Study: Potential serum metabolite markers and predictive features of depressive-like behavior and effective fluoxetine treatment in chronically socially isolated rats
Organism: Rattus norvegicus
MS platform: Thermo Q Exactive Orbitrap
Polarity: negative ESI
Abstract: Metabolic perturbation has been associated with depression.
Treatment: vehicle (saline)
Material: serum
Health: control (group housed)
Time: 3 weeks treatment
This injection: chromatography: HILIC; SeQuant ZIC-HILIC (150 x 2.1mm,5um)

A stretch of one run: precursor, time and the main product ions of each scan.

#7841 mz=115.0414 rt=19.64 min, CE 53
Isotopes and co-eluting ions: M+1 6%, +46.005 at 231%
104.105  89
100.949  96
96.996  85
91.976  100
52.952  70
52.019  75

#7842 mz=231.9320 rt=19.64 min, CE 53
155.741  82
122.494  76
100.659  87
96.522  71
95.851  100
89.478  87
85.847  75
67.692  76
64.426  69
56.597  68

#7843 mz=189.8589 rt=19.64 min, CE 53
172.337  100
101.632  78
88.546  97
70.763  85
61.924  84
60.929  73

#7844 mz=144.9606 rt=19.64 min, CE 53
124.429  98
91.774  100
68.288  91
66.370  79
63.880  80
54.374  72
54.249  78

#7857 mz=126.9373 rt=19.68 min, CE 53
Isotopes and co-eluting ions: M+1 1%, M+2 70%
99.185  28
82.947  100
82.513  27
71.240  28

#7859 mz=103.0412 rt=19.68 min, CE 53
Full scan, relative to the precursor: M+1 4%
71.297  100
57.543  86

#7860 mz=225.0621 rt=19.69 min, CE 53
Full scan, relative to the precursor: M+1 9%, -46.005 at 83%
164.987  100
56.983  95
52.056  75

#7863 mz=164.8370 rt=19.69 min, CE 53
164.837  100
147.193  77
121.009  71
56.066  66

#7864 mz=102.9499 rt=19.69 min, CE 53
91.932  34
73.030  41
65.948  32
59.014  100
57.034  58
53.940  31

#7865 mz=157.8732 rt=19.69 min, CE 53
157.873  30
134.089  12
133.879  13
57.976  100

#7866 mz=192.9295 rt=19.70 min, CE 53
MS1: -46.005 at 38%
185.210  99
174.215  100
139.007  95
65.982  88

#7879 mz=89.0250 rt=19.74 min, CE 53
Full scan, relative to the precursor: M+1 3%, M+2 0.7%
89.025  100
87.009  2
71.014  2

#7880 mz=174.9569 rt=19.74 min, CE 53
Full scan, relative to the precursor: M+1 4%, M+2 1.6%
146.962  100
121.584  8
118.968  89
93.354  8
90.972  43
80.331  8
72.761  7
69.456  9
59.382  9
50.098  7

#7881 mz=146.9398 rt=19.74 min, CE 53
131.046  4
118.967  5
111.852  4
102.950  6
91.976  5
61.988  100

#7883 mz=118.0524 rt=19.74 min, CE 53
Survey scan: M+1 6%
74.025  100
72.010  72
65.083  60
61.000  69

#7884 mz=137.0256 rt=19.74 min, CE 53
137.026  32
123.892  18
93.035  100
82.944  18

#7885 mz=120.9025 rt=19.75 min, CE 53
111.593  87
103.469  100
61.426  73
54.753  87
54.597  78

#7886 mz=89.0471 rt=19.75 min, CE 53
87.009  65
72.993  16
71.014  100

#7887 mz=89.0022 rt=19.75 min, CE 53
87.009  71
71.014  100

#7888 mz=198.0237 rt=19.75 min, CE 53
179.712  100
153.265  85
135.141  87
104.525  87
66.879  74

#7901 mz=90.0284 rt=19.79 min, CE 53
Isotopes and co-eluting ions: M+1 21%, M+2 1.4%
90.029  100
81.947  3
77.007  3
76.023  3
75.989  3
67.897  4
65.082  3
65.011  3
59.985  3
56.925  3

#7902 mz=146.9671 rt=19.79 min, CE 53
103.156  5
87.926  5
67.621  5
61.988  100
55.662  5
55.435  5

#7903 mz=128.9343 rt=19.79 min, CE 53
116.029  38
112.433  41
91.977  41
87.721  41
86.298  41
84.944  100
84.853  38
75.764  37
62.621  37

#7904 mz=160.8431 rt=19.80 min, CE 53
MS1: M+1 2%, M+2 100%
160.844  100
119.195  17
96.188  19
77.515  19
73.030  50
71.733  19
55.730  15

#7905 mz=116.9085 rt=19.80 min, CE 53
99.927  100
73.030  40
71.050  40
52.993  31

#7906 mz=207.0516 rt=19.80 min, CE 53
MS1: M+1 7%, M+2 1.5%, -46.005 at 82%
187.463  100
149.160  77
88.957  69
61.720  74
59.430  69

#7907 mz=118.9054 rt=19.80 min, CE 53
97.358  88
86.644  100
78.186  96
69.848  85
67.835  100
67.731  95
67.067  84
54.374  91
51.081  98
50.709  89

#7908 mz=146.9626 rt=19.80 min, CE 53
118.967  5
90.972  5
89.025  8
87.926  5
77.087  3
61.988  100

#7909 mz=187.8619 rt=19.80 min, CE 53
162.184  100
126.893  82
91.974  81
73.986  77
52.018  86

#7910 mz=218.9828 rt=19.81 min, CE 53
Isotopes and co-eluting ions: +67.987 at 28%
184.563  100
106.679  84
91.977  99
87.455  81
69.788  71
55.427  74
53.615  84
50.511  66

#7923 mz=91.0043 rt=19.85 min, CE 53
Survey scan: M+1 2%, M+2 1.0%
83.864  89
81.929  100
71.202  88
70.400  85
56.478  81
55.960  79

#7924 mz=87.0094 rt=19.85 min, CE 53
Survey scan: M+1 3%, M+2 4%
87.009  100
79.363  29
72.193  25
68.317  27
57.694  22
50.381  20

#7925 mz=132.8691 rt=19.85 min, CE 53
132.869  100
88.865  11
81.712  10
70.484  11
54.538  11

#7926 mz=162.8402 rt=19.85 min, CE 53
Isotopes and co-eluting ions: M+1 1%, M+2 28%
162.840  100
92.952  24
85.087  22
81.899  28

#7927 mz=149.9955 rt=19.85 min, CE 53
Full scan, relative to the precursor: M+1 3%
149.996  85
123.410  86
91.973  81
81.932  100
79.818  77
78.849  78

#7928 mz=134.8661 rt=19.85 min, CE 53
134.867  100
81.584  10
75.923  10
75.515  11
68.943  11

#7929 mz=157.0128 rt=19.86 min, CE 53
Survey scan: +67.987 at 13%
151.410  16
131.574  18
128.627  17
111.266  18
108.271  15
101.584  15
89.025  100
83.992  16
69.780  15
62.550  15

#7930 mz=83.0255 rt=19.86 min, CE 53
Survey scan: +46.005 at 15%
83.026  100
72.307  40
68.276  52

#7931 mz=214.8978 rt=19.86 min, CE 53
105.352  90
105.163  86
67.259  78
64.704  81
62.619  100

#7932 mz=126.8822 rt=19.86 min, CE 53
109.281  27
82.947  100
71.515  25
67.790  25
62.992  22
62.126  21

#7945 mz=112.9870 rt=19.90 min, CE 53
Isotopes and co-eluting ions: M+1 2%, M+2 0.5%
111.184  11
98.266  10
73.783  9
68.996  100
68.430  10

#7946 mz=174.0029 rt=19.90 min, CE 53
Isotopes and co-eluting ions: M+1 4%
147.638  5
61.988  100
54.731  4
52.387  4

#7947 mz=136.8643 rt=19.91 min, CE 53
136.865  54
124.929  30
93.035  100
78.059  27

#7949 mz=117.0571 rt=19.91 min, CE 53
99.927  100
97.728  39
73.030  40
61.717  36
60.657  35

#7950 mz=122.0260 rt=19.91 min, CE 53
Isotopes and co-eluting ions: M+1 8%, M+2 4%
114.734  79
89.778  86
81.556  59
61.988  100
56.529  54
56.212  64
50.576  56

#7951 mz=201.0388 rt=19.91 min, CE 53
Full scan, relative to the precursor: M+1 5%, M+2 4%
120.156  18
89.025  100
75.875  17
58.928  17

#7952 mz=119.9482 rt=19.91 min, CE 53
65.110  18
63.946  18
63.135  20
61.988  100
60.701  17

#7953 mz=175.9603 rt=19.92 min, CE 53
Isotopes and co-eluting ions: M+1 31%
118.968  100
115.707  57
109.563  59
107.801  71
69.982  52
57.261  51

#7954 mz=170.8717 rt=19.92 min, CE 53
154.092  99
90.126  94
67.083  100
51.077  78

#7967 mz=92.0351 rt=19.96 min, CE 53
92.035  100
64.876  7

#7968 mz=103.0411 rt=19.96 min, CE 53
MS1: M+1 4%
103.041  46
73.030  43
59.014  100
57.034  45

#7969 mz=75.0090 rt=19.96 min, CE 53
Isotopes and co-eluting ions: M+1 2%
75.009  100
60.222  10
58.340  10
53.048  10
52.022  9

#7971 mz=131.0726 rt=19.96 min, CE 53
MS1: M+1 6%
131.073  53
85.066  100
81.107  45
78.991  48
51.059  40

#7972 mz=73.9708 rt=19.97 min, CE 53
59.836  100
54.362  90

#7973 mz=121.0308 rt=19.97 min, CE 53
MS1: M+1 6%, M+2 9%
121.031  100
92.555  17
83.416  14
75.818  13
74.332  17
60.303  13

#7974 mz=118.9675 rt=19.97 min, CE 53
109.268  92
88.517  82
87.765  100
78.950  82
76.198  83
64.099  76
50.225  73

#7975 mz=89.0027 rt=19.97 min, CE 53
87.009  48
71.014  100

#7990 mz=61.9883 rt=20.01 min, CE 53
61.988  100

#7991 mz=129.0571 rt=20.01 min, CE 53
124.558  62
114.465  73
94.981  51
84.943  100
75.158  53
68.856  50

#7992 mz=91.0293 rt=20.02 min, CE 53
91.029  100
59.075  26
51.048  24

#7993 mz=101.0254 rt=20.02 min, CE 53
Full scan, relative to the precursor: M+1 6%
98.671  82
88.858  68
85.334  65
73.029  76
66.513  68
61.195  75
59.014  100
53.214  54
52.699  55
51.272  58

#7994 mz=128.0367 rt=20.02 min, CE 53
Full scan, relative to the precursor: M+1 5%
128.037  100
80.753  30
71.501  31
68.439  33
66.655  33
59.619  27
56.055  25
50.695  28

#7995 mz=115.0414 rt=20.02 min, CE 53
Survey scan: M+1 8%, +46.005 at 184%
91.973  100
70.890  92
63.693  78

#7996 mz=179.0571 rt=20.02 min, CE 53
150.955  100
149.869  46
141.139  49
90.066  45
67.982  41
59.003  46

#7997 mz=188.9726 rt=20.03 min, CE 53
90.972  100
89.489  73
67.593  88
58.789  57
52.723  60

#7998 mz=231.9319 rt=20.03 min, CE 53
146.041  71
145.438  82
91.977  100
66.520  67
53.764  59
50.475  55

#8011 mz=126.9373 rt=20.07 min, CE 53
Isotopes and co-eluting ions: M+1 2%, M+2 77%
116.954  30
93.075  30
82.947  100
58.060  26

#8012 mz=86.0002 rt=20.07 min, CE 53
86.000  100
73.169  48
70.720  49
63.229  42

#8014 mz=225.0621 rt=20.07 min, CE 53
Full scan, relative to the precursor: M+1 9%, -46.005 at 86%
171.668  82
124.789  84
124.079  90
86.201  79
74.486  69
66.029  100
59.413  66
58.458  73
56.343  69
54.255  65

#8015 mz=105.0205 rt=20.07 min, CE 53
99.667  94
86.669  100
69.718  92
59.891  97
54.653  90

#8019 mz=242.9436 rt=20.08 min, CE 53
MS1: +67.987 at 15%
238.172  77
197.101  97
185.288  81
173.490  89
146.961  89
123.609  100
115.383  80
85.382  88
61.608  68
51.094  77

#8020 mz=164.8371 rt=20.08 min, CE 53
164.836  100
139.310  69
104.784  70
95.218  72
56.068  77
54.358  62

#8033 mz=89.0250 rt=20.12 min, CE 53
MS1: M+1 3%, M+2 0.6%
89.025  100
87.009  2
71.014  3

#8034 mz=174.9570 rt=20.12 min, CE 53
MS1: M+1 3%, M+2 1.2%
174.958  6
146.962  63
118.968  100
105.960  3
90.972  64

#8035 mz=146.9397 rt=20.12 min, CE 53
137.088  8
118.968  32
104.949  6
90.972  29
87.926  8
63.041  7
61.988  100
57.894  6

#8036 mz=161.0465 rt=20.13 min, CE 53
123.296  86
118.806  75
101.186  88
73.030  100
50.002  61

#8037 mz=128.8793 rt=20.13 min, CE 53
84.944  100
81.415  80
74.898  77
69.502  82
56.005  70
51.828  86

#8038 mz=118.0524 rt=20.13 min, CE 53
91.976  92
84.435  100
80.098  82
76.222  98
65.824  87

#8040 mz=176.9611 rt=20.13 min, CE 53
165.995  66
148.967  100
121.087  60
91.975  82

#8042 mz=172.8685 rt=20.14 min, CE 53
117.058  100
109.892  98
91.119  84
89.053  94
66.881  95
63.054  79

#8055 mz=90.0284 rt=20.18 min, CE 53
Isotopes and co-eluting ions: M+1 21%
90.028  100
89.869  5

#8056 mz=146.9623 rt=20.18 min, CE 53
145.337  5
134.396  6
118.968  21
90.972  18
71.250  5
66.110  5
61.988  100

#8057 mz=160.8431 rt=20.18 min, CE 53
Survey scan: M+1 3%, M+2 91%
160.843  100
109.964  26
102.092  22
73.030  36
59.014  21
58.016  24

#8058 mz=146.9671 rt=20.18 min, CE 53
118.968  40
102.950  10
90.972  27
89.025  9
70.977  5
61.988  100

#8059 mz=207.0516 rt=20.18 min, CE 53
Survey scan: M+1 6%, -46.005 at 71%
157.390  92
91.656  88
87.001  100
77.778  83
67.670  80
59.144  76
53.911  88

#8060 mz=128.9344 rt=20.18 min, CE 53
84.944  100
74.598  54
61.954  60
61.606  56
55.317  53

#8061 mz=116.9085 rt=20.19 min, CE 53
99.927  100
93.094  31
71.050  50
52.963  32

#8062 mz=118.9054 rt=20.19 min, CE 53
103.859  100
82.794  93
75.300  96
71.805  92
65.649  84
52.926  74
50.112  75

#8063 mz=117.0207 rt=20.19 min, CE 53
99.927  100
73.030  43
60.906  25
56.030  26

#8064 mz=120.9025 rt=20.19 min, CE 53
86.705  94
65.364  95
64.662  100
61.271  83
59.124  80

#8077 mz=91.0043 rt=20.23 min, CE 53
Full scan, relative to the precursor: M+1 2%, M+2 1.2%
84.048  100
82.955  77
62.408  77
54.571  78

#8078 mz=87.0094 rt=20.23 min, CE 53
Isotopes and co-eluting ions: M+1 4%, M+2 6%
87.009  100
83.545  24
80.183  23
55.025  18
54.493  19
52.127  22

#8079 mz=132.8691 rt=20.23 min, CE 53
132.869  100
97.227  13
87.710  12
85.664  11
53.741  13

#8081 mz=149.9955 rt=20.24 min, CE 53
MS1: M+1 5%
149.996  100
147.473  70
130.320  66
97.521  70
91.974  77
82.308  68
62.535  71
62.426  62
60.591  71
51.211  66

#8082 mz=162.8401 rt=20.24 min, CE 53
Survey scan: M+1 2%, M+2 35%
162.839  100
156.030  56
147.007  51
92.099  50

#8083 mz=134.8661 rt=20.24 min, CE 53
134.867  100
97.488  13
91.974  15
68.415  10
67.269  10

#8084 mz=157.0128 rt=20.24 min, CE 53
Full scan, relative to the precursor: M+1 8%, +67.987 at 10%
128.018  24
114.061  20
89.025  100
88.932  20
84.980  23

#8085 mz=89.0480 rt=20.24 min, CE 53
87.010  76
72.993  19
71.014  100

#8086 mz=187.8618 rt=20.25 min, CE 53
91.974  100
56.297  86
56.077  71
54.956  70
53.737  76
51.716  78

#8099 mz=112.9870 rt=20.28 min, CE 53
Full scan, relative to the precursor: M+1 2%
100.375  13
72.341  11
68.996  100
68.201  11
59.882  11
58.520  11
53.194  13
52.944  11

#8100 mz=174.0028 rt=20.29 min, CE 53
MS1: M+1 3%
169.048  5
113.012  5
71.050  5
61.988  100

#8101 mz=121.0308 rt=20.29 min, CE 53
101.053  39
94.031  100
66.035  42
61.989  52

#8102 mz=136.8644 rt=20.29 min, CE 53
136.864  75
96.147  24
93.035  100
70.645  25
64.493  24
58.930  27
54.277  20

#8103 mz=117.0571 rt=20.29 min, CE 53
117.057  59
99.927  100
73.030  46
70.085  32
60.088  28

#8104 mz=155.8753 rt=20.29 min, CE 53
144.455  20
117.772  21
99.418  17
89.161  18
73.071  18
71.295  19
57.976  100

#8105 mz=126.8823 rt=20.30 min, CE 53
112.088  35
105.874  39
100.101  33
82.947  100
79.928  38
79.923  34

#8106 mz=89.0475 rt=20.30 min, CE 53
87.009  83
71.014  100

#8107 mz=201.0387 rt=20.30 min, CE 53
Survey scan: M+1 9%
154.413  27
104.248  29
94.549  24
89.025  100
88.623  23
70.952  28
67.312  26
58.218  24
52.682  23

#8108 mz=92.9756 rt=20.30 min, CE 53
78.577  97
78.497  100
74.729  97
68.123  82
66.168  88
56.433  80
50.868  77

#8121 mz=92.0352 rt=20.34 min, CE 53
92.035  100
57.032  6
54.436  6

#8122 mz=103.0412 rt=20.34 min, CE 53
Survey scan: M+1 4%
103.041  89
73.053  21
73.030  36
59.014  100
57.034  50

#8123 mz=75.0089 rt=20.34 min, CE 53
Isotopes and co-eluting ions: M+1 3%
75.009  100
72.421  8
50.782  9

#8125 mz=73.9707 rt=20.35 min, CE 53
61.777  86
55.465  100
51.785  84

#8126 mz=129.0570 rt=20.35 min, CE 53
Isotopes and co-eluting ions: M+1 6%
126.001  42
101.198  59
99.144  58
89.454  52
85.066  100
84.507  46
76.790  48
62.766  42
61.895  43
51.330  41

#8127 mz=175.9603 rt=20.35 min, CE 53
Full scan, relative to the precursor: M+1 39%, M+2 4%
147.966  96
118.968  100
110.542  42
88.867  42
87.680  45
68.626  38
55.818  37
55.675  34
51.315  36

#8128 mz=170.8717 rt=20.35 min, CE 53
157.649  70
128.069  73
126.882  100
109.536  75
96.586  74
96.104  75
77.291  78
67.494  68
64.661  72
50.280  56

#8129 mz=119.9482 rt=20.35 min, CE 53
115.364  24
101.346  20
94.314  20
82.477  20
61.988  100
57.417  21

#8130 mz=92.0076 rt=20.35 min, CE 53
86.001  100
58.892  93
54.062  88
